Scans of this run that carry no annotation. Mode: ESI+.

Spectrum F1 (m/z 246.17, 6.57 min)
strong (>30%): 186.9905 204.9041 229.1026
medium (5-30%): 85.0135 146.9432 188.0600 188.8973 200.0161 202.1895 222.9018 227.0155 227.9471
weak (<5%): 133.0849 157.9850 159.9773 167.0662

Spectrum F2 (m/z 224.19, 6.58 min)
strong (>30%): 165.0745 177.9111 178.9928 182.9703
medium (5-30%): 93.0083 120.9711 164.0758 176.9800 205.8808 207.0785
weak (<5%): 197.0121 200.8197

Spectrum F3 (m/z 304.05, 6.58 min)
strong (>30%): 262.7564 285.8766
medium (5-30%): 140.9469 153.9249 179.1393 210.0035 218.8455 225.2549 228.2295 246.0038 251.1736 258.1530 259.2780 269.1087 277.1703 280.8174 286.7742 289.1863
weak (<5%): 186.0510 216.0276 220.1088 279.2802

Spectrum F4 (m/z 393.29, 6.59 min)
strong (>30%): 149.0557 150.0553 150.9932 261.1498 280.2010 280.9851 327.7378 346.9905 384.3821
medium (5-30%): 132.8975 167.0332 168.0971 169.0258 233.1721 275.3096 304.2462 308.9685 338.1996 360.2488 369.8231 374.9476 380.3532

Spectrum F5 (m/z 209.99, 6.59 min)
strong (>30%): 154.0975 168.8576 173.7850 193.1346
medium (5-30%): 109.1165 127.9758 133.1693 147.0842 165.8640 167.0244 168.0078 173.1772 175.1508 180.9351 182.0890 183.0402 187.0626 191.0124 192.0367 194.1434 201.0637
weak (<5%): 163.1809

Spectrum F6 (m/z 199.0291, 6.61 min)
strong (>30%): 68.9984 80.9296 82.9372 92.9994 95.0123 96.9389 99.9692 107.0237 111.0042 114.0934 120.9775 128.0685 157.9329 181.1933
medium (5-30%): 71.9104 86.0936 109.0601 124.9726 139.0879 156.1582 163.1032 180.1754

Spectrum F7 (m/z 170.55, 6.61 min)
strong (>30%): 88.9321
medium (5-30%): 71.9074 151.9296 153.1209
weak (<5%): 109.0437 110.9977 124.0515 125.9683 154.0351

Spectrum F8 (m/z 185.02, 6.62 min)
strong (>30%): 140.9281 143.9012 166.9627
medium (5-30%): 103.1169 142.9716 149.0110 168.0477
weak (<5%): 87.0566 123.0241 126.0707 126.9247 139.9740 175.9946

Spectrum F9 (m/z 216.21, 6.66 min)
strong (>30%): 171.1033 174.9310 198.0497 198.9990
medium (5-30%): 108.0843 156.0148 169.8255 172.1731 174.1958 180.9767 188.0305 196.8458
weak (<5%): 131.0347 157.8771 192.8661

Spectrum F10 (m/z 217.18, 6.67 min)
strong (>30%): 127.0735 144.9986 154.9829 170.8840 172.0954 173.0454 174.8982 198.8876
medium (5-30%): 72.9110 117.0689 123.0278 129.0347 157.0902 161.1568 165.9076 181.0957 185.1197 200.0380 200.8433 208.0316
weak (<5%): 70.9741 188.9661

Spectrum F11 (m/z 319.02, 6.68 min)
strong (>30%): 215.1575 245.9982 250.9029 277.2364 277.9012 283.0292 300.1319 302.1255
medium (5-30%): 129.1123 149.9190 166.0501 200.1902 247.0000 256.2913 261.2885 262.9608 273.1898 310.0833
weak (<5%): 301.1667

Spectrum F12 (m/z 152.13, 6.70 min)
strong (>30%): 134.9725
medium (5-30%): 96.0931 107.9614 108.9850 109.9675 110.9142 124.0850 130.9556 134.1048
weak (<5%): 89.9955 121.9874 125.1563 129.0199 142.9689

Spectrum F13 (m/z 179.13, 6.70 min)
strong (>30%): 103.1060 137.0249 161.0845
medium (5-30%): 58.8963 94.8686 100.9176 115.9938 116.9581 119.1027 121.1542 133.1459 136.1041 137.9766 151.0777 152.1549 158.1082 158.9034 170.0341
weak (<5%): 109.0407 164.0452 166.9654

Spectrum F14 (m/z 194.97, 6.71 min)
strong (>30%): 153.8894
medium (5-30%): 88.9542 132.9433 134.9585 137.9616 153.0226 166.1015 177.0245 194.9694
weak (<5%): 58.0476 113.1115 135.9609 149.1339 158.9963 167.1076 176.0551 177.9932

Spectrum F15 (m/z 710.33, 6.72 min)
strong (>30%): 502.1063 520.3068 603.3186 621.2609 692.3771
medium (5-30%): 431.1101 449.0042 474.1428 492.1514 519.7656 550.5186 585.2000 674.0956
weak (<5%): 373.2380 401.1995 404.0884 457.0320 510.3961 568.2473 593.0609 656.3296 666.5275

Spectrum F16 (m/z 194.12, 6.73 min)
strong (>30%): 152.8310
medium (5-30%): 99.8996 135.0433 151.9496 170.9380 177.0433
weak (<5%): 57.9817 138.0790 166.0188 173.0002 175.9758

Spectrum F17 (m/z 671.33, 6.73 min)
strong (>30%): 578.3083 578.8764 662.4061
medium (5-30%): 231.2217 355.1469 366.8708 411.2770 422.2539 439.6938 456.3034 457.4018 480.2123 492.9121 541.0130 589.3384 620.9500 625.0568 634.8802 652.3278 653.2499 662.9563
weak (<5%): 599.7098

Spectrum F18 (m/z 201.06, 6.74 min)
strong (>30%): 159.9035 182.9216
medium (5-30%): 81.0712 83.0162 95.0407 97.0397 114.0092 122.8845 129.0249 142.1617 154.9761 156.0224 180.0187 184.1607 201.0628
weak (<5%): 72.9825 76.9264 125.1541 139.0165 151.1992 165.0431 188.8620

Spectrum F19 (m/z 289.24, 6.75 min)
strong (>30%): 144.9045 247.8533 262.1406 271.0426
medium (5-30%): 117.9929 144.0812 217.1111 224.2236 225.0297 242.9024 246.0625 269.0936 272.2857
weak (<5%): 97.1099 124.8865 156.1920 157.0316 158.1290 163.1295 189.1288

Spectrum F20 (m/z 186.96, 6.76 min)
strong (>30%): 124.9000 142.8440 145.8473
medium (5-30%): 87.9157 111.0743 130.0867 137.0318 163.9271 169.0071 169.8441
weak (<5%): 81.0235 99.0066 104.9074 128.0096 129.0459 140.9407 141.9526 144.1226 150.1581 154.9434

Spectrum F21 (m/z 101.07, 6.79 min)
strong (>30%): 58.9274 82.8973
medium (5-30%): 57.9702 73.9983 83.9336
weak (<5%): 86.1115 92.1207

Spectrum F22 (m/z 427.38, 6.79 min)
strong (>30%): 268.9636 287.1551
medium (5-30%): 129.0426 147.1113 149.0713 301.2431 306.1794 315.0672 377.1951 390.1350 391.0087 403.4867
weak (<5%): 159.1155 185.0788 200.1927 251.2032 381.0379 409.3439 418.3816

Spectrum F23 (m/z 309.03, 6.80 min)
strong (>30%): 263.0782 267.9100 291.0318
medium (5-30%): 179.1196 196.0767 197.2310 200.0957 234.0893 249.0413 253.8191 258.2015 265.0827 273.0787 285.8929
weak (<5%): 130.0358 148.0782 173.1320 174.2053 207.0299 249.9869 264.2098

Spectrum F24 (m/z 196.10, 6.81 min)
strong (>30%): 154.0957 154.8379 160.9837 178.0900 179.0933
medium (5-30%): 83.9068 89.0211 98.0084 112.0785 119.1170 136.0623 136.9355 137.9343 140.0781 150.1228 151.0651 168.1544 172.9038 175.1707 184.1412 187.1315
weak (<5%): 135.0031

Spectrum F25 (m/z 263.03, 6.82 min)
strong (>30%): 216.9720
medium (5-30%): 245.1554
weak (<5%): 205.2533 221.0943 244.1472

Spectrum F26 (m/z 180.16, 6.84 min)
strong (>30%): 98.0018 138.0208 138.9773 152.1677 162.0397 163.0726
medium (5-30%): 83.9463 96.0357 117.0544 120.0298 135.0738 137.0369 139.8317 157.0290
weak (<5%): 57.0420 121.0000

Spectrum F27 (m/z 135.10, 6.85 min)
strong (>30%): 72.9169 88.9190 116.9844
weak (<5%): 103.0036 107.0238

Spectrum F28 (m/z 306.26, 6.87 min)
strong (>30%): 288.9848
medium (5-30%): 145.0117 216.7576 252.8648 269.2072 269.8004
weak (<5%): 215.9439 262.0604 278.3265 297.7349

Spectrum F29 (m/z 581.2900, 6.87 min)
strong (>30%): 435.0497
medium (5-30%): 231.1113 248.2049 334.0801 344.9888 359.2560 361.1311 390.1608 417.0541 443.9552 462.3345 480.2571 522.1559 535.5131 546.0688 562.9750 563.5038 572.7150
weak (<5%): 371.0666 447.9188 457.2236 482.8654

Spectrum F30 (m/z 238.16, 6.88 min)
strong (>30%): 192.9559 196.9048 220.1012
medium (5-30%): 88.0007 112.0002 150.0363 150.8214 165.1611 168.1641 181.9166 186.8411 191.9990 195.0931 196.0223 214.9922 221.1079
weak (<5%): 95.9415 120.1253 154.0827 157.1095 163.2028 178.8678

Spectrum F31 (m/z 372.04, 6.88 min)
strong (>30%): 128.9793 147.0306 215.2729 240.9893 258.8328 294.3276 313.1917 327.1622 328.1773 329.8513 330.8123 335.3267 362.4303 363.0665
medium (5-30%): 110.8979 127.8251 242.0808 326.1296 331.3139 336.1441 349.3124 364.9465

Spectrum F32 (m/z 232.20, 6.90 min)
strong (>30%): 215.1036
medium (5-30%): 189.1095 197.0547
weak (<5%): 154.0650 171.0929 172.1433

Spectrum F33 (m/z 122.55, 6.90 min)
strong (>30%): 94.0614 104.9484 110.9458 112.8932
medium (5-30%): 76.0363 77.0833 79.0331 83.0000

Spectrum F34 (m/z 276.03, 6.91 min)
strong (>30%): 205.0251 234.8924 258.1033
medium (5-30%): 186.9991 230.1032 231.0156 259.0671
weak (<5%): 188.0586 217.1773 251.8862

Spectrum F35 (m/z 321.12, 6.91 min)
strong (>30%): 147.9877 148.9601 156.0296 260.9459 272.1444 285.0564 303.1789
medium (5-30%): 174.9894 185.0180 190.9913 220.8209 223.1253 235.8756 237.1287 268.2405 275.0491 276.1342 277.0845 278.0373 278.8654 279.9619 300.1369

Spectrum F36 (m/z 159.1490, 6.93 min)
strong (>30%): 113.9925 117.8509
medium (5-30%): 72.0211 106.9787 107.8675 116.8518 138.0483 141.0433 142.0851
weak (<5%): 76.9772 90.9312 98.9482 100.1296 102.0819 108.9675 113.0168 114.9185 116.0238 131.1711 150.0751

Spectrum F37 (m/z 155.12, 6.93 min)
strong (>30%): 72.9727 136.9736
medium (5-30%): 94.9402 99.0538 108.9758 110.9421 112.0744 112.8708 113.9586 123.0621 126.9716 138.0773 143.0079
weak (<5%): 78.9876 93.0062 97.0627 98.0679 124.9964 146.1596

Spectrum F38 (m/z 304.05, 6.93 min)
strong (>30%): 262.8190 286.8858 295.0278
medium (5-30%): 183.8440 191.0247 218.1215 233.1364 240.1042 255.2657 267.9690 270.1676 272.2983 276.1652 277.0816 280.0917 280.8214 281.7275 283.3140 286.0178 290.2836
weak (<5%): 223.1242 245.9684

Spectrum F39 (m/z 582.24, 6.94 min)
strong (>30%): 463.2218 564.3063
medium (5-30%): 277.0430 373.0012 401.1218 499.9247 538.0009 552.0123 563.4792 572.6740
weak (<5%): 210.8305 249.0431 283.9510 362.8940 368.2839 413.3408 457.2626 524.0873 527.0667 528.4854 546.4286 555.5790

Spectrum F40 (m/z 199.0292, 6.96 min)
strong (>30%): 68.8813 80.9299 82.9385 92.9445 94.9350 96.9371 107.0106 111.0246 120.9492 157.9139
medium (5-30%): 71.9631 78.8795 84.9202 85.9706 96.0312 99.9835 113.9745 124.9628 128.0396 138.9909 163.1961 181.0640

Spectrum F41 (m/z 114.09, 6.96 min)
strong (>30%): 72.9009 78.9065 95.8958
medium (5-30%): 84.0361 97.0354
weak (<5%): 70.8961

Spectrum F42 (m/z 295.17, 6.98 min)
strong (>30%): 135.9952 278.0272
medium (5-30%): 119.0209 249.0200 250.1533 276.9614
weak (<5%): 120.9725 232.2172 253.9642

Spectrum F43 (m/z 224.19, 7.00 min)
strong (>30%): 165.0762 177.8770 179.0813 182.8481 207.0088
medium (5-30%): 93.0543 121.0265 176.8144 196.0719 206.0075
weak (<5%): 152.1670 161.1629 162.9904 163.9061 194.2211 200.8657 202.9530 208.8198

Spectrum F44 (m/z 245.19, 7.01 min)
strong (>30%): 85.9455 199.0671 227.0215
medium (5-30%): 132.0298 187.0534 203.1732
weak (<5%): 112.8697 171.0354 174.8820 177.0018 203.9462 228.2106

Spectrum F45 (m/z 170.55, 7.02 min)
strong (>30%): 88.8951
medium (5-30%): 71.9300 129.8362 150.0105 151.9432 153.0594
weak (<5%): 124.1012 126.0329 127.9526 143.0622 160.9681

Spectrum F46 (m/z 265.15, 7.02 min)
strong (>30%): 166.0272
medium (5-30%): 218.9785 247.0166
weak (<5%): 100.0750 223.7628 228.9991

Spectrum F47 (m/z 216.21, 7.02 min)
strong (>30%): 170.9338 174.9517 198.1721 198.9954
medium (5-30%): 157.0573 174.1122 181.1528 186.0193 194.8557 207.0041
weak (<5%): 129.1243 130.0356 146.1114 157.9731 162.1904 188.1123 188.7885 196.1900

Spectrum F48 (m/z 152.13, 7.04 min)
strong (>30%): 107.9911 110.9539 134.0867 134.9288
medium (5-30%): 90.0440 109.0709 109.9797 112.0871 123.9078 124.9903
weak (<5%): 97.0794 105.0385 137.8995

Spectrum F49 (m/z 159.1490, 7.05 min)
strong (>30%): 142.0789
medium (5-30%): 98.0667 100.0391 104.1205 113.8753 116.0784 118.8965 127.9164 129.9377 138.9598 143.0243
weak (<5%): 109.0592 121.9543 150.9638

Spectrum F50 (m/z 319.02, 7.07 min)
strong (>30%): 187.1033 201.0367 205.1144 277.8928 301.0390 302.2838 310.2754
medium (5-30%): 131.1180 159.0004 173.1724 175.0534 187.8967 207.2521 227.1585 236.0679 239.0065 249.0288 272.7060 276.9588 282.9703 290.9718 299.8770

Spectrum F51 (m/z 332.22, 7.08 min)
strong (>30%): 200.9330
medium (5-30%): 173.1216 218.0301 290.8983 297.1543
weak (<5%): 287.0594 290.0184 309.1285 314.9190

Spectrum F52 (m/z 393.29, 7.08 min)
strong (>30%): 148.9630 149.8883 150.9386 280.9971
medium (5-30%): 169.0491 187.9689 221.0634 243.2035 261.0278 261.8537 262.9942 279.1850 308.9941 333.1215 342.6786 346.8492 356.9114 371.1747 373.6978 374.8071 375.9615 384.3963

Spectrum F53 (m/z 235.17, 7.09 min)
strong (>30%): 179.0758 193.8833
medium (5-30%): 193.0112 207.0630 218.0358
weak (<5%): 101.0155 144.9766 152.9482 211.7993 217.2251

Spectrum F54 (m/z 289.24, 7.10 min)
strong (>30%): 171.1349 243.0860 247.8596 271.0618 272.2127
medium (5-30%): 118.9940 145.0352 157.1895 158.0433 166.1410 196.1129 200.2547 200.9911 214.9428 229.0444 230.1006 241.1655 244.1058 246.0317 259.1913 261.8521
weak (<5%): 280.1321

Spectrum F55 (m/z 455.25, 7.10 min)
strong (>30%): 309.2338 419.2785 437.3132
weak (<5%): 135.1404 173.2052 193.1459 209.2157 225.2540 261.2658 283.1712 293.1768 321.1766 334.9914 391.0670 401.2397 406.3149 408.9080

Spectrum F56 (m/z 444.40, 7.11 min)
strong (>30%): 354.9284 387.8051 427.1264 434.6831 435.9484
medium (5-30%): 171.9488 243.2722 264.1473 291.0323 298.2603 329.2573 330.1832 346.0437 354.0854 359.1180 370.1955 371.7513 373.2137 387.0888 401.8680 405.2119 426.3654

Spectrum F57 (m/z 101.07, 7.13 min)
strong (>30%): 59.9126 82.9736
medium (5-30%): 72.9573 84.0783

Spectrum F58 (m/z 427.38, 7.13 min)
strong (>30%): 128.9937 269.1607 287.1271
medium (5-30%): 149.0939 346.0451 386.0303 409.0828 415.8503 417.8819
weak (<5%): 213.1968 259.1940 313.0746 315.2552 380.8980 410.0606 412.1095

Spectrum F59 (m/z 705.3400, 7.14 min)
strong (>30%): 582.2364 600.2388 687.2326
medium (5-30%): 313.2800 364.4031 436.3218 469.2388 497.4134 523.7480 531.0771 549.2072 588.6071 604.9789 610.5580 619.0743 631.3932 645.2148 669.2935 696.8082
weak (<5%): 285.3369 396.3888 444.2400

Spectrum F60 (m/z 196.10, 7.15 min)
strong (>30%): 154.8581 160.9924 178.0091 178.9470
medium (5-30%): 67.0145 94.8921 98.1157 133.0538 134.0529 137.0414 138.1653 153.0732 154.0192 168.1217
weak (<5%): 80.9827 83.8932 107.0048 111.0475 119.0861 136.0795 152.1151 180.0632

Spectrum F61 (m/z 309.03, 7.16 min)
strong (>30%): 262.9621 267.9285 291.1260
medium (5-30%): 130.1078 132.1761 157.9865 217.1955 229.0333 231.2241 245.1584 249.9701 263.7341 272.9224 287.1338 290.3291 291.9978 299.6759 301.2890
weak (<5%): 192.0392 197.1816 255.3148 262.1718

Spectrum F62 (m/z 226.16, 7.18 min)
strong (>30%): 209.0462
medium (5-30%): 184.9504 208.0304
weak (<5%): 180.1208 184.2325

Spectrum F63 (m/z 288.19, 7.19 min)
strong (>30%): 156.9800
medium (5-30%): 128.9452 132.1132 243.1761 246.8049 252.9879 270.0775 271.0569
weak (<5%): 170.9545 198.0074 199.1222 246.1859

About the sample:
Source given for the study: sea water
Mass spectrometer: TSQ Vantage (Thermo Scientific)
Run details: material: surface seawater; method: reverse phase LC, TSQ Vantage SRM, ESI; setting: coastal bay, surface water
Data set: MetaboLights MTBLS293 - GNPS Metabolites from surface seawater collected in Narragansett Bay
